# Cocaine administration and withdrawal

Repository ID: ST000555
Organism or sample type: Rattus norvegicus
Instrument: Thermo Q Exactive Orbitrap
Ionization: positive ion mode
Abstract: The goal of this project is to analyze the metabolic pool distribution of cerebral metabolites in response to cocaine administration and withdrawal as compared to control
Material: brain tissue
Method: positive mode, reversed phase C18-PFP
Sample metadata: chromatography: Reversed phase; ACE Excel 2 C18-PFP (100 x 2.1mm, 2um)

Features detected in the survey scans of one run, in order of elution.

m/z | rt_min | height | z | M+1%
146.3 | 0.52 | 9.7e5 | - | -
220.9 | 0.55 | 2.9e5 | 1 | 19
233.9 | 0.55 | 2.2e5 | - | -
123.0 | 0.56 | 5.8e6 | 1 | 14
150.9 | 0.56 | 3.4e6 | 1 | 18
136.9 | 0.56 | 2.7e6 | - | -
164.8 | 0.56 | 1.5e6 | - | -
218.8 | 0.56 | 9.6e5 | - | -
105.1 | 0.56 | 9.3e5 | 1 | 13
103.3 | 0.56 | 8.6e5 | 1 | 13
138.9 | 0.56 | 7.7e5 | 1 | 5
119.1 | 0.56 | 7.3e5 | 1 | 17
166.9 | 0.56 | 7.1e5 | - | -
232.8 | 0.56 | 5.4e5 | - | -
138.0 | 0.56 | 5.2e5 | - | -
178.8 | 0.56 | 4.7e5 | - | -
166.1 | 0.56 | 4.0e5 | - | -
89.3 | 0.56 | 3.9e5 | - | -
219.9 | 0.56 | 2.8e5 | - | -
234.8 | 0.56 | 2.7e5 | 1 | 26
180.0 | 0.56 | 1.9e5 | - | -
246.8 | 0.56 | 1.9e5 | - | -
180.9 | 0.56 | 2.4e5 | - | -
133.1 | 0.57 | 5.1e5 | - | -
147.2 | 0.58 | 3.4e6 | 1 | 8
494.7 | 0.62 | 1.5e5 | - | -
358.8 | 0.62 | 1.4e5 | - | -
168.9 | 0.63 | 6.7e5 | - | -
191.0 | 0.63 | 5.5e5 | - | -
107.1 | 0.63 | 4.8e5 | - | -
207.0 | 0.63 | 3.4e5 | 1 | 22
274.9 | 0.63 | 2.4e5 | - | -
259.0 | 0.63 | 2.0e5 | - | -
342.8 | 0.63 | 1.8e5 | - | -
290.9 | 0.63 | 1.6e5 | - | -
326.8 | 0.63 | 1.6e5 | - | -
426.7 | 0.63 | 1.4e5 | - | -
410.7 | 0.63 | 1.4e5 | - | -
213.1 | 0.64 | 5.1e5 | - | -
194.1 | 0.64 | 3.9e5 | - | -
197.2 | 0.64 | 2.2e5 | - | -
178.2 | 0.64 | 1.7e5 | - | -
296.8 | 0.64 | 1.5e5 | - | -
280.8 | 0.64 | 1.4e5 | - | -
175.2 | 0.64 | 8.2e6 | 1 | 9
156.2 | 0.64 | 2.0e6 | 1 | 10
104.2 | 0.64 | 1.6e6 | 1 | 6
170.2 | 0.64 | 5.4e5 | - | -
164.1 | 0.64 | 2.8e5 | 1 | 13
180.1 | 0.64 | 2.0e5 | - | -
106.1 | 0.65 | 1.8e6 | - | -
222.1 | 0.65 | 7.6e5 | 1 | 10
142.1 | 0.65 | 5.4e5 | - | -
133.2 | 0.65 | 5.1e5 | - | -
206.1 | 0.65 | 4.6e5 | - | -
367.2 | 0.66 | 1.7e6 | 1 | 12
329.9 | 0.66 | 8.0e5 | 1 | 20
324.9 | 0.66 | 3.5e5 | 1 | 9
308.9 | 0.66 | 2.6e5 | - | -
126.2 | 0.66 | 2.3e5 | - | -
339.0 | 0.66 | 2.0e5 | 1 | 20
454.7 | 0.66 | 1.6e5 | 1 | 21
147.1 | 0.66 | 1.1e7 | - | -
184.1 | 0.66 | 1.1e7 | 1 | 6
90.1 | 0.66 | 1.1e7 | 1 | 4
216.1 | 0.66 | 4.9e5 | 1 | 10
292.9 | 0.66 | 2.8e5 | - | -
399.0 | 0.66 | 2.4e5 | - | -
441.2 | 0.66 | 2.1e5 | - | -
134.2 | 0.66 | 2.0e5 | - | -
162.2 | 0.67 | 6.8e6 | 1 | 8
120.2 | 0.67 | 2.6e6 | - | -
132.2 | 0.67 | 3.1e5 | - | -
265.1 | 0.67 | 2.3e5 | 1 | 16
307.0 | 0.67 | 1.9e5 | - | -
277.1 | 0.67 | 1.7e5 | - | -
299.9 | 0.67 | 1.3e5 | - | -
148.1 | 0.68 | 8.3e6 | 1 | 6
258.2 | 0.68 | 4.2e6 | 1 | 9
198.1 | 0.69 | 8.8e5 | 1 | 10
334.7 | 0.69 | 4.9e5 | 1 | 10
327.7 | 0.69 | 2.4e5 | - | -
207.9 | 0.69 | 1.4e5 | 1 | 21
121.2 | 0.69 | 6.5e5 | - | -
349.9 | 0.69 | 2.6e5 | 1 | 15
202.0 | 0.69 | 1.8e5 | - | -
357.0 | 0.69 | 1.7e5 | - | -
188.0 | 0.69 | 1.5e5 | - | -
374.9 | 0.69 | 1.3e5 | - | -
166.1 | 0.70 | 1.6e6 | 1 | 8
169.2 | 0.70 | 6.1e5 | - | -
170.1 | 0.70 | 4.8e5 | 1 | 15
205.2 | 0.70 | 3.2e5 | - | -
248.1 | 0.70 | 2.3e5 | 1 | 8
241.1 | 0.70 | 1.3e5 | 1 | 12
286.0 | 0.71 | 1.2e6 | 1 | 10
278.9 | 0.71 | 9.2e5 | 1 | 8
285.2 | 0.71 | 3.0e5 | - | -
309.1 | 0.71 | 2.8e5 | - | -
465.7 | 0.71 | 2.3e5 | 1 | 20
472.7 | 0.71 | 1.9e5 | 1 | 18
194.9 | 0.71 | 1.6e5 | - | -
181.0 | 0.71 | 1.4e5 | - | -
440.9 | 0.72 | 1.0e6 | 1 | 12
146.2 | 0.72 | 5.3e5 | - | -
222.1 | 0.72 | 2.3e5 | 1 | 16
153.1 | 0.72 | 2.3e5 | - | -
310.2 | 0.72 | 1.3e5 | - | -
282.2 | 0.72 | 1.3e5 | - | -
529.8 | 0.72 | 1.3e5 | 1 | 27
538.6 | 0.72 | 1.3e5 | 1 | 25
880.6 | 0.72 | 1.3e5 | 1 | 23
191.0 | 0.73 | 9.6e5 | 1 | 5
782.8 | 0.73 | 7.9e5 | 1 | 22
99.1 | 0.73 | 3.7e5 | - | -
173.1 | 0.73 | 3.7e5 | - | -
127.2 | 0.73 | 2.7e5 | 1 | 13
360.0 | 0.73 | 2.7e5 | - | -
104.2 | 0.73 | 1.1e6 | 1 | 7
124.9 | 0.73 | 9.4e5 | - | -
684.8 | 0.73 | 7.9e5 | 1 | 22
203.2 | 0.73 | 4.9e5 | 1 | 17
514.8 | 0.73 | 2.6e5 | 1 | 27
325.0 | 0.73 | 2.5e5 | - | -
131.1 | 0.73 | 1.8e5 | - | -
782.1 | 0.73 | 1.4e5 | - | -
93.1 | 0.74 | 9.0e6 | 1 | 3
111.0 | 0.74 | 9.7e5 | 1 | 5
185.1 | 0.74 | 6.8e5 | - | -
110.3 | 0.74 | 6.1e5 | - | -
342.8 | 0.74 | 1.9e5 | - | -
162.2 | 0.75 | 3.2e5 | - | -
116.1 | 0.75 | 1.8e7 | 1 | 6
230.9 | 0.75 | 5.1e5 | 1 | 12
207.8 | 0.75 | 2.1e5 | - | -
457.9 | 0.75 | 1.9e5 | 1 | 21
602.8 | 0.78 | 1.8e5 | 1 | 26
352.9 | 0.79 | 1.9e5 | 1 | 12
508.8 | 0.80 | 8.8e5 | 1 | 21
272.0 | 0.80 | 6.7e5 | 1 | 12
525.7 | 0.80 | 2.5e5 | 1 | 17
758.8 | 0.82 | 4.6e5 | 1 | 29
175.2 | 0.82 | 2.1e6 | 1 | 9
486.8 | 0.82 | 4.9e5 | 1 | 14
522.0 | 0.83 | 7.0e5 | 1 | 22
504.7 | 0.83 | 5.6e5 | 1 | 18
203.1 | 0.83 | 1.5e5 | 1 | 22
503.9 | 0.84 | 1.3e5 | - | -
255.0 | 0.85 | 2.8e6 | 1 | 12
150.1 | 0.87 | 9.9e5 | 1 | 13
666.8 | 0.90 | 1.1e6 | 1 | 24
684.0 | 0.90 | 5.2e5 | 1 | 28
278.1 | 0.92 | 7.5e5 | 1 | 14
160.2 | 0.92 | 3.5e5 | 1 | 12
186.1 | 0.92 | 1.6e5 | - | -
136.1 | 0.93 | 2.5e5 | 1 | 14
433.9 | 0.94 | 2.9e5 | 1 | 18
416.8 | 0.94 | 2.7e5 | 1 | 14
666.8 | 0.95 | 7.6e5 | 1 | 24
684.0 | 0.95 | 4.0e5 | - | -
174.1 | 0.95 | 1.7e5 | - | -
784.0 | 0.97 | 7.9e5 | 1 | 34
209.8 | 0.97 | 2.7e5 | 1 | 12
234.2 | 0.97 | 1.7e5 | - | -
118.1 | 0.98 | 2.7e7 | 1 | 5
234.9 | 0.98 | 9.0e5 | 1 | 12
244.0 | 0.98 | 4.8e5 | 1 | 15
146.1 | 0.99 | 1.1e6 | 1 | 8
130.2 | 1.03 | 3.3e5 | 1 | 15
189.2 | 1.05 | 2.2e5 | 1 | 17
828.8 | 1.06 | 1.3e6 | 1 | 33
828.2 | 1.06 | 1.9e5 | - | -
846.0 | 1.07 | 6.5e5 | 1 | 28
256.2 | 1.08 | 2.0e5 | 1 | 18
170.1 | 1.09 | 8.6e6 | 1 | 8
338.8 | 1.09 | 1.5e5 | 1 | 21
998.0 | 1.10 | 3.3e5 | 1 | 51
130.2 | 1.10 | 3.7e5 | - | -
996.6 | 1.11 | 1.4e5 | 1 | 41
186.1 | 1.11 | 1.4e5 | - | -
169.1 | 1.12 | 1.3e6 | - | -
336.9 | 1.12 | 5.2e5 | - | -
504.5 | 1.12 | 3.3e5 | 1 | 23
185.1 | 1.12 | 1.7e5 | - | -
671.8 | 1.12 | 1.4e5 | - | -
176.2 | 1.12 | 1.4e5 | - | -
124.1 | 1.12 | 1.3e6 | - | -
672.5 | 1.12 | 2.4e5 | 1 | 22
153.1 | 1.13 | 2.3e7 | 1 | 6
304.8 | 1.13 | 1.9e5 | - | -
488.6 | 1.13 | 1.9e5 | 1 | 24
150.1 | 1.15 | 3.7e6 | 1 | 8
102.2 | 1.15 | 2.3e5 | - | -
991.9 | 1.15 | 1.9e5 | 1 | 51
280.1 | 1.16 | 4.3e6 | 1 | 11
137.1 | 1.16 | 9.1e5 | 1 | 9
123.1 | 1.16 | 6.8e5 | - | -
230.2 | 1.16 | 2.3e5 | 1 | 17
114.2 | 1.17 | 7.8e5 | 1 | 10
166.1 | 1.17 | 2.3e5 | 1 | 21
990.9 | 1.19 | 3.9e5 | - | -
658.1 | 1.23 | 4.2e5 | - | -
747.4 | 1.24 | 2.7e5 | 1 | 59
820.6 | 1.25 | 7.3e5 | - | -
739.1 | 1.25 | 5.8e5 | - | -
316.2 | 1.25 | 2.4e5 | - | -
819.9 | 1.26 | 6.0e5 | - | -
828.6 | 1.26 | 4.0e5 | 1 | 55
747.8 | 1.26 | 2.4e5 | - | -
901.0 | 1.27 | 4.4e5 | - | -
909.6 | 1.27 | 3.0e5 | 1 | 41
901.6 | 1.27 | 4.6e5 | - | -
982.1 | 1.27 | 3.3e5 | 1 | 37
202.2 | 1.27 | 3.3e5 | 1 | 12
910.2 | 1.27 | 1.6e5 | 1 | 18
991.3 | 1.27 | 1.4e5 | - | -
918.3 | 1.27 | 1.4e5 | 1 | 26
153.1 | 1.28 | 5.0e5 | 1 | 10
312.1 | 1.28 | 2.5e5 | 1 | 16
259.0 | 1.28 | 2.3e5 | - | -
990.6 | 1.28 | 1.9e5 | 1 | 37
124.1 | 1.29 | 7.9e5 | - | -
107.2 | 1.29 | 4.0e5 | 1 | 6
139.0 | 1.29 | 3.9e5 | 1 | 8
221.1 | 1.29 | 1.9e5 | 1 | 23
391.1 | 1.29 | 1.4e5 | 1 | 29
332.1 | 1.30 | 1.8e5 | 1 | 21
225.1 | 1.30 | 8.8e5 | 1 | 12
348.1 | 1.30 | 2.4e5 | 1 | 20
130.1 | 1.31 | 7.2e5 | 1 | 9
147.0 | 1.31 | 2.8e5 | - | -
161.9 | 1.31 | 2.0e5 | - | -
241.2 | 1.31 | 1.7e5 | 1 | 18
233.2 | 1.33 | 3.8e5 | 1 | 15
374.2 | 1.33 | 1.8e5 | - | -
488.7 | 1.33 | 5.8e5 | 1 | 18
428.9 | 1.33 | 2.2e5 | - | -
186.1 | 1.34 | 7.2e6 | 1 | 10
429.8 | 1.34 | 1.1e6 | 1 | 17
673.3 | 1.34 | 5.6e5 | - | -
375.0 | 1.34 | 2.3e5 | 1 | 26
190.1 | 1.34 | 2.0e5 | - | -
917.6 | 1.34 | 1.6e5 | - | -
245.1 | 1.35 | 1.3e6 | 1 | 12
326.2 | 1.36 | 1.9e5 | 1 | 17
118.2 | 1.37 | 2.9e5 | - | -
196.1 | 1.38 | 7.7e5 | 1 | 12
174.2 | 1.38 | 1.7e5 | - | -
238.1 | 1.39 | 1.1e6 | 1 | 13
119.1 | 1.39 | 9.3e5 | 1 | 7
136.1 | 1.39 | 5.5e5 | 1 | 10
150.8 | 1.39 | 3.5e5 | - | -
245.2 | 1.39 | 2.0e5 | - | -
181.1 | 1.40 | 2.7e5 | - | -
386.0 | 1.40 | 2.9e5 | 1 | 20
164.2 | 1.41 | 2.3e5 | 1 | 17
145.2 | 1.41 | 1.7e5 | - | -
152.1 | 1.43 | 2.5e5 | - | -
135.0 | 1.43 | 2.5e5 | - | -
312.7 | 1.45 | 4.2e5 | - | -
468.3 | 1.45 | 2.7e5 | - | -
268.1 | 1.45 | 1.8e5 | - | -
423.8 | 1.45 | 1.6e5 | 1 | 14
468.9 | 1.45 | 1.5e5 | 1 | 7
538.0 | 1.46 | 4.0e5 | - | -
86.2 | 1.46 | 1.6e5 | - | -
132.1 | 1.47 | 3.1e7 | 1 | 6
262.8 | 1.47 | 1.1e6 | 1 | 13
262.2 | 1.47 | 2.3e5 | - | -
252.2 | 1.47 | 1.9e5 | 1 | 14
276.1 | 1.47 | 1.9e5 | 1 | 16
284.1 | 1.50 | 1.7e6 | 1 | 13
551.8 | 1.50 | 7.0e5 | 1 | 26
269.0 | 1.50 | 3.5e6 | 1 | 12
536.9 | 1.50 | 2.5e6 | 1 | 20
536.2 | 1.50 | 3.1e5 | - | -
402.8 | 1.51 | 1.4e6 | 1 | 19
402.2 | 1.51 | 2.5e5 | - | -
698.7 | 1.51 | 2.0e5 | 1 | 29
135.2 | 1.51 | 3.1e7 | 1 | 6
399.8 | 1.51 | 3.1e5 | 1 | 36
265.8 | 1.52 | 1.2e6 | 1 | 14
132.2 | 1.53 | 2.3e7 | 1 | 6
262.8 | 1.53 | 6.7e5 | 1 | 12
262.2 | 1.54 | 1.3e5 | - | -
159.1 | 1.57 | 4.6e5 | 1 | 13
126.1 | 1.58 | 3.6e5 | - | -
212.0 | 1.59 | 1.8e5 | - | -
294.1 | 1.60 | 3.0e6 | 1 | 14
180.2 | 1.61 | 6.1e5 | - | -
288.1 | 1.62 | 2.9e5 | 1 | 16
371.1 | 1.63 | 7.4e5 | 1 | 19
96.0 | 1.63 | 2.6e5 | - | -
285.1 | 1.64 | 2.7e5 | 1 | 13
186.1 | 1.66 | 2.0e5 | - | -
183.1 | 1.66 | 2.2e5 | - | -
198.1 | 1.68 | 2.7e5 | 1 | 20
179.2 | 1.69 | 1.8e5 | - | -
285.0 | 1.69 | 1.8e5 | 1 | 17
96.0 | 1.72 | 1.5e5 | - | -
243.3 | 1.73 | 2.2e5 | 1 | 16
209.1 | 1.74 | 9.9e6 | 1 | 10
416.7 | 1.74 | 3.9e5 | 1 | 21
133.1 | 1.74 | 1.4e5 | - | -
298.0 | 1.74 | 1.5e5 | 1 | 20
283.0 | 1.77 | 1.3e5 | 1 | 16
95.7 | 1.83 | 1.5e5 | - | -
413.9 | 1.85 | 1.7e5 | 1 | 24
239.0 | 1.85 | 1.5e5 | 1 | 22
360.1 | 1.85 | 3.1e5 | 1 | 17
96.1 | 1.85 | 2.2e5 | - | -
174.2 | 1.86 | 2.3e7 | 1 | 8
347.0 | 1.86 | 6.4e5 | 1 | 21
172.3 | 1.86 | 1.6e5 | - | -
173.4 | 1.87 | 1.6e6 | - | -
247.2 | 1.87 | 2.0e5 | 1 | 19
346.2 | 1.87 | 1.4e5 | - | -
338.9 | 1.87 | 1.7e5 | 1 | 22
166.1 | 1.89 | 2.4e7 | 1 | 9
330.8 | 1.89 | 7.8e5 | 1 | 23
225.1 | 1.89 | 1.3e5 | - | -
198.1 | 1.89 | 3.1e6 | 1 | 10
441.7 | 1.89 | 1.4e5 | - | -
328.1 | 1.92 | 1.7e6 | 1 | 15
360.1 | 1.92 | 3.0e5 | 1 | 19
519.9 | 1.97 | 8.1e5 | 1 | 25
269.1 | 1.97 | 6.0e5 | 1 | 14
196.1 | 1.98 | 2.8e5 | - | -
96.0 | 1.98 | 2.0e5 | - | -
133.1 | 2.00 | 1.5e5 | 1 | 15
594.1 | 2.01 | 1.4e5 | 1 | 35
220.2 | 2.03 | 4.5e6 | 1 | 10
438.7 | 2.03 | 4.0e5 | 1 | 13
473.4 | 2.04 | 3.8e5 | - | -
384.2 | 2.04 | 2.5e5 | 1 | 25
630.7 | 2.04 | 2.4e5 | 1 | 27
519.9 | 2.04 | 1.3e5 | 1 | 27
358.0 | 2.06 | 2.1e6 | 1 | 20
374.9 | 2.06 | 1.3e6 | 1 | 16
714.9 | 2.06 | 8.3e5 | 1 | 29
357.4 | 2.06 | 2.5e5 | - | -
374.2 | 2.06 | 2.0e5 | - | -
316.3 | 2.06 | 1.6e5 | 1 | 15
341.9 | 2.07 | 1.7e5 | 1 | 19
438.9 | 2.10 | 1.4e5 | - | -
625.3 | 2.12 | 2.8e5 | 1 | 29
95.4 | 2.12 | 1.4e5 | - | -
469.4 | 2.13 | 4.2e5 | 1 | 6
520.0 | 2.14 | 2.1e5 | - | -
403.1 | 2.14 | 1.6e5 | 1 | 26
357.9 | 2.15 | 3.5e5 | 1 | 17
96.1 | 2.15 | 3.4e5 | - | -
162.1 | 2.15 | 3.3e5 | - | -
374.7 | 2.15 | 1.5e5 | - | -
316.1 | 2.17 | 1.6e5 | 1 | 20
367.1 | 2.19 | 8.4e5 | 1 | 19
210.1 | 2.21 | 1.9e7 | 1 | 12
419.0 | 2.21 | 8.5e5 | 1 | 32
209.4 | 2.21 | 2.3e6 | - | -
418.0 | 2.21 | 1.5e5 | - | -
413.9 | 2.22 | 6.0e5 | 1 | 26
707.0 | 2.22 | 2.1e5 | - | -
412.9 | 2.22 | 1.4e5 | - | -
471.8 | 2.23 | 4.1e5 | 1 | 10
205.1 | 2.23 | 3.2e7 | 1 | 11
408.8 | 2.23 | 2.3e6 | 1 | 20
188.1 | 2.23 | 2.0e5 | - | -
816.9 | 2.24 | 1.5e5 | - | -
256.0 | 2.25 | 8.4e5 | 1 | 12
431.1 | 2.26 | 2.2e5 | - | -
465.0 | 2.28 | 1.1e6 | - | -
696.7 | 2.28 | 3.9e5 | 1 | 16
494.9 | 2.28 | 3.2e5 | - | -
368.4 | 2.28 | 1.3e5 | 1 | 13
316.3 | 2.29 | 1.5e5 | 1 | 23
507.9 | 2.34 | 2.8e5 | - | -
130.2 | 2.35 | 2.5e6 | 1 | 10
225.9 | 2.37 | 1.6e5 | - | -
95.5 | 2.37 | 1.6e5 | - | -
146.2 | 2.41 | 1.8e5 | - | -
626.2 | 2.44 | 1.7e5 | 1 | 18
616.6 | 2.44 | 1.4e5 | - | -
300.2 | 2.46 | 6.7e5 | 1 | 14
596.3 | 2.46 | 6.0e5 | - | -
114.2 | 2.46 | 3.6e5 | - | -
477.2 | 2.46 | 1.9e5 | - | -
794.6 | 2.47 | 2.1e5 | 1 | 15
440.3 | 2.48 | 2.7e5 | - | -
227.2 | 2.51 | 3.8e5 | 1 | 18
435.9 | 2.51 | 3.8e5 | - | -
653.1 | 2.51 | 1.9e5 | 1 | 24
469.6 | 2.51 | 1.5e6 | - | -
95.9 | 2.51 | 3.2e5 | - | -
197.1 | 2.54 | 8.2e5 | - | -
198.1 | 2.54 | 2.5e5 | - | -
598.2 | 2.54 | 1.6e5 | - | -
416.1 | 2.55 | 9.2e5 | 1 | 25
169.2 | 2.57 | 8.6e6 | - | -
170.2 | 2.57 | 2.2e6 | 1 | 12
336.8 | 2.57 | 1.1e6 | 1 | 37
